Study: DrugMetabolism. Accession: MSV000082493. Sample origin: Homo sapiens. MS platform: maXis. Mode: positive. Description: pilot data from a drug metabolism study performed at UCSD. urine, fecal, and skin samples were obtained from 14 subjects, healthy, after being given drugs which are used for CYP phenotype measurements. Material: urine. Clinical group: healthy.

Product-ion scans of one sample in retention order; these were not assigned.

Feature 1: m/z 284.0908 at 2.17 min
Mass RelativeIntensity
277.086 755
270.075 311
259.073 438
225.071 428
203.029 130
169.056 358
166.049 144
157.026 127
130.047 277
91.048 999

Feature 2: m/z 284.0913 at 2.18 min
Mass RelativeIntensity
277.084 999
259.081 484
225.070 779
203.053 194
169.058 308
147.071 269
130.044 462
124.004 216
92.048 216
91.047 709

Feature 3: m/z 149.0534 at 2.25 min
Mass RelativeIntensity
149.057 999
130.002 43
115.011 89
113.949 56
105.027 109
90.897 48

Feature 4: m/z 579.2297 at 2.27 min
Mass RelativeIntensity
543.443 47
498.992 59
496.024 57
365.169 48
338.107 118
337.105 368
266.120 108
265.114 999
228.092 45
169.054 91

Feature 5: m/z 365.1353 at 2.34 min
Mass RelativeIntensity
365.136 999
363.159 40
317.926 49
307.029 36
295.876 47
258.883 40
257.130 38
243.097 76
155.045 47
140.021 49

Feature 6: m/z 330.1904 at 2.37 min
Mass RelativeIntensity
285.040 102
265.990 90
225.103 81
198.056 508
180.045 148
151.095 259
151.074 81
149.056 999
136.073 107
135.051 107

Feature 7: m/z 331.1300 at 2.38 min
Mass RelativeIntensity
331.131 787
198.055 250
170.932 69
168.101 107
165.026 89
155.098 79
154.066 79
151.098 125
150.063 72
149.057 999

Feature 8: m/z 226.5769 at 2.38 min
Mass RelativeIntensity
182.044 224
180.037 110
167.063 93
166.063 999
165.966 93
151.090 221
150.088 218
122.025 144
86.986 96
76.015 161

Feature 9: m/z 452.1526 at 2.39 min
Mass RelativeIntensity
452.151 999
391.024 96
384.426 93
349.009 100
331.127 110
314.876 106
300.167 670
299.150 103
285.144 252
229.138 100

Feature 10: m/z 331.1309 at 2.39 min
Mass RelativeIntensity
264.922 56
248.955 85
225.042 61
198.048 68
166.958 56
149.057 999
145.099 71
135.050 61
130.037 54
105.027 117

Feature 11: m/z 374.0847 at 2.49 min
Mass RelativeIntensity
374.083 563
319.993 104
289.116 114
285.077 93
238.891 114
237.880 118
216.064 86
198.050 999
194.988 86
149.057 335

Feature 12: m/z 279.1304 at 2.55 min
Mass RelativeIntensity
279.129 999
262.097 60
258.961 54
253.140 60
215.925 80
213.916 56
170.919 72
168.072 58
151.044 72
124.031 56

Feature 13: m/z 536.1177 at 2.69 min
Mass RelativeIntensity
536.112 739
534.109 999
360.073 180
358.078 245
342.063 183
340.067 754
337.109 180
329.070 118
328.085 115
313.061 152

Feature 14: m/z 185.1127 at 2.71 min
Mass RelativeIntensity
185.111 999
181.033 72
181.010 124
169.091 82
168.116 101
165.931 98
161.941 104
160.967 140
144.984 121
133.983 131

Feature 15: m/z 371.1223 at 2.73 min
Mass RelativeIntensity
371.126 999
369.292 70
353.118 188
340.048 94
338.992 73
221.028 331
220.035 164
204.021 149
192.094 89
190.083 558

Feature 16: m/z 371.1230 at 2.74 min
Mass RelativeIntensity
371.123 999
350.008 93
337.778 105
297.995 109
263.962 118
222.039 164
221.030 329
204.031 208
191.088 112
190.083 527

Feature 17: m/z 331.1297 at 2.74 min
Mass RelativeIntensity
331.130 999
316.108 43
298.151 20
289.201 17
283.130 50
272.138 25
267.092 17
258.129 33
255.134 17
149.056 101

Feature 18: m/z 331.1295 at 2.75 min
Mass RelativeIntensity
331.131 999
316.107 52
300.183 20
300.118 20
297.155 20
258.129 28
230.134 20
150.067 22
149.056 124
148.076 17

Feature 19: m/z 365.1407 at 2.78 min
Mass RelativeIntensity
365.139 999
321.946 56
313.098 79
311.085 90
305.154 56
260.103 56
199.037 73
178.985 59
157.048 79
135.112 331

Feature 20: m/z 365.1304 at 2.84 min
Mass RelativeIntensity
304.046 306
300.189 250
267.986 258
239.036 242
184.102 371
168.099 548
153.086 379
152.084 943
150.087 999
120.074 500

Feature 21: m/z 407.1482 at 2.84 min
Mass RelativeIntensity
349.014 66
335.927 73
324.893 81
253.025 66
232.115 323
231.221 73
231.111 999
159.015 66
151.059 91
132.073 66

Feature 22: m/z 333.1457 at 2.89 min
Mass RelativeIntensity
333.146 999
331.130 726
182.062 452
168.099 86
152.088 90
151.093 80
150.089 173
150.059 78
149.056 575
136.069 80

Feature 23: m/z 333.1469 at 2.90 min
Mass RelativeIntensity
333.145 999
331.206 81
331.130 743
300.169 140
182.062 415
152.084 196
151.098 76
150.088 332
150.050 140
149.056 648

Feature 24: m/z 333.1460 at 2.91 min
Mass RelativeIntensity
333.148 251
331.218 51
331.132 999
297.142 45
190.983 47
182.061 103
150.061 73
149.055 170

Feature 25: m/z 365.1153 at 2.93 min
Mass RelativeIntensity
319.108 714
317.182 833
308.159 642
299.160 619
271.924 714
227.145 642
225.115 999
214.081 642
182.054 714
123.076 714

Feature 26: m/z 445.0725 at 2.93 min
Mass RelativeIntensity
366.129 70
365.117 386
354.851 90
301.161 95
300.162 85
285.140 213
253.010 70
184.058 150
182.060 999
152.088 85

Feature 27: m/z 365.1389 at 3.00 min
Mass RelativeIntensity
365.137 999
347.306 50
329.215 44
320.918 35
319.187 39
303.236 49
300.937 37
264.935 37
260.916 35
133.078 35

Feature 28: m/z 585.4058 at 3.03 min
Mass RelativeIntensity
527.321 67
510.992 70
429.408 79
412.347 70
409.079 77
357.381 82
309.087 67
276.223 224
275.220 999
272.202 75

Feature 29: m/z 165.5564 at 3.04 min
Mass RelativeIntensity
158.031 480
156.049 360
155.044 426
141.023 386
138.062 373
131.069 466
126.062 706
109.057 333
100.055 440
84.956 999

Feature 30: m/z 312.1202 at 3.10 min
Mass RelativeIntensity
312.119 658
310.204 999
252.134 93
251.124 231
251.088 101
194.100 65
150.092 69
149.058 183
121.094 71
85.021 259

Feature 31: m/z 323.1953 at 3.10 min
Mass RelativeIntensity
323.195 999
287.204 135
284.085 83
255.089 80
240.056 93
227.147 121
216.125 124
204.093 80
88.033 83
75.092 104

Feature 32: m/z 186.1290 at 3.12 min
Mass RelativeIntensity
186.131 176
181.122 230
175.070 91
163.935 82
163.112 999
146.948 80
145.101 266
130.080 74
128.088 77
119.039 74

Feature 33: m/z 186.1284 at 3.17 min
Mass RelativeIntensity
186.127 92
181.010 113
179.981 78
178.228 83
163.114 999
163.066 83
163.031 89
162.984 89
127.091 131
93.032 95

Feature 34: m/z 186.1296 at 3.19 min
Mass RelativeIntensity
181.123 210
164.111 205
163.111 999
145.951 85
145.100 301
128.098 102
127.092 190
121.059 161
93.026 111
84.948 61

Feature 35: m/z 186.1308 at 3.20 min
Mass RelativeIntensity
186.130 217
181.124 297
163.111 999
145.100 228
144.993 42
127.091 227
103.049 53
75.019 92

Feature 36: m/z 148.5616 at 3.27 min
Mass RelativeIntensity
105.026 999

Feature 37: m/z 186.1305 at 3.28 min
Mass RelativeIntensity
186.129 194
181.121 126
164.116 57
163.111 999
162.999 89
145.098 205
144.991 64
127.090 139
84.954 42

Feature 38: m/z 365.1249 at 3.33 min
Mass RelativeIntensity
321.205 173
303.267 160
286.151 999
286.102 160
277.217 120
243.127 340
243.096 166
240.904 113
218.169 120
149.007 133

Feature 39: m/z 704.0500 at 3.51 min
Mass RelativeIntensity
646.021 77
645.012 319
644.013 999
641.930 58
622.039 108
561.792 60
527.001 54
453.085 54
365.124 66
168.102 66

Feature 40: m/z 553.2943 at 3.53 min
Mass RelativeIntensity
553.296 999
495.233 67
447.023 56
434.834 80
393.839 56
381.041 56
343.274 74
331.186 91
315.038 56
187.142 82

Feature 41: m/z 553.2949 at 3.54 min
Mass RelativeIntensity
553.292 999
549.649 140
512.783 70
430.980 67
410.777 73
371.090 73
369.898 82
343.249 85
331.208 97
223.114 70

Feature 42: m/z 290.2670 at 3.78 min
Mass RelativeIntensity
290.271 999
265.073 61
242.271 55
242.241 244
242.187 64
116.993 119

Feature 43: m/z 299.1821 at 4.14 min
Mass RelativeIntensity
299.182 999
297.205 64
289.892 79
283.189 64
274.031 50
270.174 47
245.082 76
206.965 82
137.003 55

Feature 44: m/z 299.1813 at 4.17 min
Mass RelativeIntensity
299.182 999
284.294 65
253.174 143
253.029 99
250.165 122
232.955 82
231.866 68

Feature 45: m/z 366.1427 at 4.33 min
Mass RelativeIntensity
366.138 999
336.169 137
324.930 265
297.116 265
263.833 162
243.095 196
234.943 196
185.120 342
144.992 179

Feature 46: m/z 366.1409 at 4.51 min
Mass RelativeIntensity
366.140 999
323.917 123
285.035 159
191.037 123
189.047 159
184.834 174
164.919 174

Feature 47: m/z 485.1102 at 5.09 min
Mass RelativeIntensity
485.117 999
483.304 98
483.271 78
454.054 88
407.012 144
299.083 118
274.190 127
223.065 75
200.864 75
156.876 88

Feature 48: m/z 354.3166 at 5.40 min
Mass RelativeIntensity
354.321 284
332.303 407
331.306 999
314.298 241
313.294 72
310.312 85
295.280 166
279.276 72
129.065 120
102.036 67

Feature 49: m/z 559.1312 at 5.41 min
Mass RelativeIntensity
559.132 999
492.033 21
375.141 24
374.099 34
373.101 34
372.102 20
371.104 33
357.070 52
299.071 43
225.059 27

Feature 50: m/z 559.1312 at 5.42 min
Mass RelativeIntensity
559.132 999
373.097 43
371.105 18
357.054 18
356.069 27
355.072 26
301.062 19
287.021 18
225.058 22
223.063 17

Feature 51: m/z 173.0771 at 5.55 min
Mass RelativeIntensity
173.077 999
169.948 143
154.931 72

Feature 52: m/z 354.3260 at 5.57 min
Mass RelativeIntensity
354.322 635
333.313 127
332.306 188
331.302 999
313.293 234
131.097 133
117.068 182
101.093 115
77.002 144
75.018 153

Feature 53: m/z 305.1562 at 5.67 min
Mass RelativeIntensity
305.158 999
282.904 54
280.901 164
263.894 57
237.122 66
227.909 104
225.151 57
199.870 66
184.892 63
139.032 104

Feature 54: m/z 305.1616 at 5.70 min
Mass RelativeIntensity
303.168 762
298.904 815
280.902 999
250.893 526
245.117 473
221.870 447
219.872 736
191.881 526
169.073 841
80.940 447

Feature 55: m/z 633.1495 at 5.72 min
Mass RelativeIntensity
633.152 999
447.114 42
373.098 159
371.095 41
358.068 39
357.066 104
356.072 54
355.067 45
337.108 32
223.063 38

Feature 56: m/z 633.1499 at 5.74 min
Mass RelativeIntensity
633.149 999
448.121 39
374.106 53
373.100 70
357.069 90
356.068 35
355.089 46
299.064 62
298.084 37
223.061 67

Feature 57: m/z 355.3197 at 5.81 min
Mass RelativeIntensity
332.302 205
331.304 999
320.057 109
313.292 395
295.280 215
131.084 349
117.072 162
115.055 184
95.009 152
93.034 137

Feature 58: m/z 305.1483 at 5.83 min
Mass RelativeIntensity
300.930 999
290.138 577
280.889 422
236.885 444
229.193 466
226.875 400
218.886 466
198.092 599
164.068 533
138.902 444

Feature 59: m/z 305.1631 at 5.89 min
Mass RelativeIntensity
303.143 509
282.897 456
282.020 316
280.897 999
254.887 298
252.903 333
240.982 596
216.869 509
203.876 351
126.895 280

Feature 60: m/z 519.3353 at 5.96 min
Mass RelativeIntensity
481.285 308
460.304 322
459.303 999
404.236 160
403.240 699
348.179 402
347.177 526
291.115 314
190.911 80
107.962 88

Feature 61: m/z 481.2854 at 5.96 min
Mass RelativeIntensity
481.287 999
478.293 54
440.310 67
420.245 69
338.092 54
314.980 76
279.842 47
222.191 47
165.071 54
117.092 76

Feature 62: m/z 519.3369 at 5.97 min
Mass RelativeIntensity
481.290 134
460.307 347
459.307 989
404.237 330
403.242 316
348.182 189
347.179 999
297.094 137
291.111 110
191.046 120

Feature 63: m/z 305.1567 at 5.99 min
Mass RelativeIntensity
305.156 999
281.895 56
280.906 157
252.906 65
235.045 54
221.114 48
209.923 50
173.129 58
154.068 54
136.056 44

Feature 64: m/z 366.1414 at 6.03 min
Mass RelativeIntensity
366.139 999
349.302 395
345.146 271
335.893 321
321.193 259
294.979 259
264.272 259
244.089 308
221.145 284
201.881 271

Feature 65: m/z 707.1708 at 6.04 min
Mass RelativeIntensity
707.168 999
447.121 76
431.088 167
373.099 75
371.096 72
365.137 124
361.022 64
356.067 77
225.039 75
184.068 128

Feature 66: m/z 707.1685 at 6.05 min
Mass RelativeIntensity
707.169 999
448.120 52
447.120 82
431.087 46
373.100 172
372.099 131
371.101 62
357.067 60
356.069 74
355.068 61

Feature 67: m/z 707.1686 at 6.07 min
Mass RelativeIntensity
707.170 999
431.090 57
374.101 87
373.101 82
371.097 111
356.070 77
355.066 145
301.057 58
285.012 57
224.061 69

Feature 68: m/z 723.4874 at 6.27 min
Mass RelativeIntensity
685.429 215
665.464 123
664.459 433
663.456 999
608.380 95
607.392 538
551.330 244
496.268 95
495.264 226
439.201 188

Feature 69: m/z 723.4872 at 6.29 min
Mass RelativeIntensity
686.432 113
685.433 335
664.459 576
663.453 999
608.397 216
607.390 531
552.333 121
551.327 345
495.269 272
439.202 113

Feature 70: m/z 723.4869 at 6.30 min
Mass RelativeIntensity
686.438 75
685.441 291
665.469 161
664.460 488
663.453 999
608.395 81
607.398 326
552.333 107
551.329 262
495.264 159

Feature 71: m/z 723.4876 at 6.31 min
Mass RelativeIntensity
685.436 237
665.462 114
664.458 533
663.454 999
608.391 142
607.390 356
552.331 77
551.329 283
495.264 114
439.202 87

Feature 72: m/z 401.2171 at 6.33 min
Mass RelativeIntensity
399.311 220
378.999 167
378.005 382
368.985 151
367.993 170
354.180 339
353.679 179
353.179 275
352.679 999
119.966 136

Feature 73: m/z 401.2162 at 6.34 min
Mass RelativeIntensity
399.305 199
380.706 105
378.007 136
361.188 127
360.192 110
354.173 116
353.677 252
353.185 244
352.679 999
278.030 101

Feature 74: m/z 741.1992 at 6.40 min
Mass RelativeIntensity
505.105 338
504.106 381
503.106 999
430.091 223
429.089 585
415.037 266
359.026 417
300.060 474
299.063 950
239.096 236

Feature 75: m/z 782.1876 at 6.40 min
Mass RelativeIntensity
782.189 999
505.113 173
375.083 151
374.102 148
373.100 135
371.102 248
360.033 270
358.065 204
357.072 301
355.073 163

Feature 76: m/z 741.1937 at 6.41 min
Mass RelativeIntensity
504.108 218
503.105 442
430.088 207
429.091 368
415.037 251
359.025 256
355.068 218
300.064 307
299.061 999
281.050 217

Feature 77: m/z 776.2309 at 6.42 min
Mass RelativeIntensity
445.120 402
429.086 283
373.097 278
372.109 350
371.101 999
359.029 224
356.069 218
355.069 670
299.062 567
297.078 243

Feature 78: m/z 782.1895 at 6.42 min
Mass RelativeIntensity
782.183 999
445.124 212
373.099 330
372.103 219
371.099 323
356.069 281
355.072 346
337.104 278
301.064 248
299.062 379

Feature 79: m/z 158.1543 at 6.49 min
Mass RelativeIntensity
158.151 999
148.951 43
133.969 178
126.966 59
117.957 86
116.957 31
115.959 172
102.085 31
86.061 51

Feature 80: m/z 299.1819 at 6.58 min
Mass RelativeIntensity
299.182 999
258.985 66
253.910 69
248.890 75
239.235 63
238.880 72
233.894 125
212.987 66
170.939 66
149.128 63

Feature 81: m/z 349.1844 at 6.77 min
Mass RelativeIntensity
349.183 999
329.185 85
296.989 88
282.901 122
240.870 106
183.084 103
179.110 91
173.969 88
113.055 81
85.095 88

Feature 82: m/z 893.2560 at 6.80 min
Mass RelativeIntensity
503.106 243
445.122 383
430.094 260
429.083 249
372.100 253
371.099 733
359.025 242
355.071 999
299.061 360
223.063 246

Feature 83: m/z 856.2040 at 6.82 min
Mass RelativeIntensity
856.211 698
445.114 402
374.115 384
374.079 339
373.102 999
372.095 622
357.075 566
356.066 446
355.066 892
299.073 396

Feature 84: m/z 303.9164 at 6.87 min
Mass RelativeIntensity
298.909 267
282.899 473
280.899 999
262.888 579
254.902 228
252.899 237
234.896 259
233.898 237
217.022 171
101.059 188

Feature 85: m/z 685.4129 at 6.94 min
Mass RelativeIntensity
647.365 172
627.388 120
626.395 472
625.384 999
570.321 115
569.312 313
514.258 125
513.255 230
457.201 128
401.130 117

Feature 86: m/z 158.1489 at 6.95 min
Mass RelativeIntensity
158.151 999
148.955 72
139.912 69
136.962 47
133.971 134
117.952 60
115.960 87
115.926 54
102.085 60
74.928 45

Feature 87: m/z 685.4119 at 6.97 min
Mass RelativeIntensity
647.366 137
627.398 91
626.387 422
625.381 999
570.325 160
569.323 388
517.965 88
513.257 437
401.131 103
263.044 94

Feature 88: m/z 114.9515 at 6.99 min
Mass RelativeIntensity
110.951 413
102.940 706
96.075 373
92.942 999
86.091 226
74.932 892

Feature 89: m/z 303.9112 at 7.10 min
Mass RelativeIntensity
298.897 133
282.894 355
281.907 133
280.897 999
262.891 140
252.904 675
236.907 144
234.894 351
233.902 152
211.872 199

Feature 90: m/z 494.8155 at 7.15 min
Mass RelativeIntensity
490.825 238
489.805 999
487.806 310
424.817 100
381.796 223
379.799 240
363.787 223
325.815 148
319.787 120
307.804 138

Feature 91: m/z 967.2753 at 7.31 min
Mass RelativeIntensity
446.115 330
445.118 408
431.087 326
430.092 339
429.090 986
372.105 215
371.101 822
359.027 357
356.071 296
355.070 999

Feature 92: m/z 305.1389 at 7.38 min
Mass RelativeIntensity
282.893 296
281.899 193
280.901 627
262.976 186
262.888 207
246.877 241
245.058 220
237.899 262
234.894 999
191.861 200

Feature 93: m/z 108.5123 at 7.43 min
Mass RelativeIntensity
101.940 605
99.394 841
99.309 999

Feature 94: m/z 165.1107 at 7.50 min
Mass RelativeIntensity
165.109 999
163.127 51
148.085 215
128.949 49
124.083 111
123.095 57
110.080 57
105.929 47
83.055 49
82.060 47

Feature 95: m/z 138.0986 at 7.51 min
Mass RelativeIntensity
138.100 999
126.971 47
119.953 50

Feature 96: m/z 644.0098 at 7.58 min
Mass RelativeIntensity
644.010 999
561.450 52
536.193 45
507.745 60
467.200 56
423.214 45
363.802 45
327.279 48
290.928 103
190.873 58

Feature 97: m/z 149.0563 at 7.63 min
Mass RelativeIntensity
149.057 999
130.948 70
105.028 107
